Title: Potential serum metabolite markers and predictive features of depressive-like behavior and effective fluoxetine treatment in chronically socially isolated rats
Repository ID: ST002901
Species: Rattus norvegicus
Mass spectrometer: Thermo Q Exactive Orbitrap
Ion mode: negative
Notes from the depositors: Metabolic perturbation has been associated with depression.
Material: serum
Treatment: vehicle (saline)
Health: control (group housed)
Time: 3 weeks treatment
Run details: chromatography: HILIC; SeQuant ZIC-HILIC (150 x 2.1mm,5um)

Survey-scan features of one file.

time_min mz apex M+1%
10.84 134.0007 1.3e4 -
10.84 116.9221 1.0e4 -
10.89 269.0876 5.0e5 -
10.89 71.0139 4.7e5 4
10.89 277.0861 2.6e5 -
10.89 115.0526 2.3e5 -
10.89 159.0785 1.2e5 -
10.89 332.1460 9.2e4 -
10.89 133.0153 8.1e4 -
10.89 247.0434 8.0e4 -
10.89 754.8245 7.0e4 67
10.89 289.9734 6.3e4 -
10.89 89.0345 5.9e4 -
10.89 758.9130 3.8e4 -
10.89 135.0256 3.2e4 -
10.89 251.0771 2.7e4 -
10.89 183.0054 2.0e4 -
10.89 197.0228 1.4e4 -
10.89 166.0153 1.4e4 -
10.95 245.1255 3.4e5 -
10.95 149.0465 3.3e5 6
10.95 129.0570 3.3e5 -
10.95 132.0678 2.7e5 -
10.95 235.9265 2.5e5 -
10.95 190.9292 1.7e5 -
10.95 231.9319 1.6e5 -
10.95 196.0752 1.3e5 -
10.95 250.1298 8.3e4 -
10.95 315.0932 7.2e4 13
10.95 136.8643 7.1e4 -
10.95 146.9397 6.3e4 -
10.95 274.0907 5.6e4 -
10.95 290.0647 5.1e4 -
10.95 171.9478 4.1e4 -
10.95 378.2414 2.6e4 -
10.95 187.9427 2.4e4 -
10.95 144.0313 2.2e4 -
10.95 115.0050 2.1e4 -
10.95 178.0447 2.0e4 -
10.95 232.9320 2.0e4 -
10.95 102.9499 1.9e4 -
10.95 181.0726 1.8e4 -
10.95 146.9245 1.7e4 -
10.95 267.0719 1.5e4 -
10.95 114.9353 1.4e4 -
10.95 203.9373 1.3e4 -
11.00 92.0352 5.5e5 -
11.00 103.0412 5.3e5 -
11.00 697.3109 3.3e5 59
11.00 254.0162 2.0e5 -
11.00 61.9883 1.6e5 -
11.00 290.0880 4.7e4 -
11.00 131.0473 4.5e4 -
11.00 140.9872 4.2e4 -
11.00 192.9295 4.1e4 -
11.00 89.0361 2.6e4 -
11.00 187.0427 2.5e4 -
11.00 174.9569 2.3e4 -
11.00 98.0257 2.2e4 -
11.00 140.0364 2.0e4 -
11.00 126.0209 1.9e4 -
11.00 229.9525 1.9e4 -
11.00 115.0162 1.5e4 -
11.00 342.1193 1.5e4 -
11.00 112.0530 1.5e4 -
11.00 86.0253 1.4e4 -
11.05 174.0028 4.7e4 -
11.05 157.8730 3.4e4 -
11.05 82.9546 1.9e4 -
11.05 162.9833 1.6e4 -
11.05 189.9323 1.6e4 -
11.05 159.8704 1.3e4 -
11.11 89.0222 3.6e5 -
11.11 89.0228 3.1e5 -
11.16 112.9545 3.3e5 -
11.16 104.9550 3.3e5 -
11.16 100.9346 2.4e5 -
11.16 92.0076 8.1e4 -
11.21 224.9997 5.4e5 -
11.21 765.8743 5.1e5 -
11.21 91.9743 3.6e5 -
11.21 806.8755 3.5e5 -
11.21 238.9319 3.2e5 -
11.21 632.9240 2.9e5 -
11.21 452.9561 2.8e5 -
11.21 374.9065 2.7e5 -
11.21 442.8938 2.7e5 -
11.21 578.8690 2.4e5 -
11.21 520.9509 2.2e5 -
11.21 62.2412 2.2e5 -
11.21 510.8808 2.1e5 -
11.21 79.2387 2.0e5 -
11.21 194.9893 1.7e5 -
11.21 96.2363 1.7e5 -
11.21 794.3635 1.6e5 -
11.21 154.9973 1.5e5 -
11.21 874.8640 1.5e5 -
11.21 170.9452 1.4e5 -
11.21 308.9160 1.2e5 -
11.21 376.9036 1.2e5 -
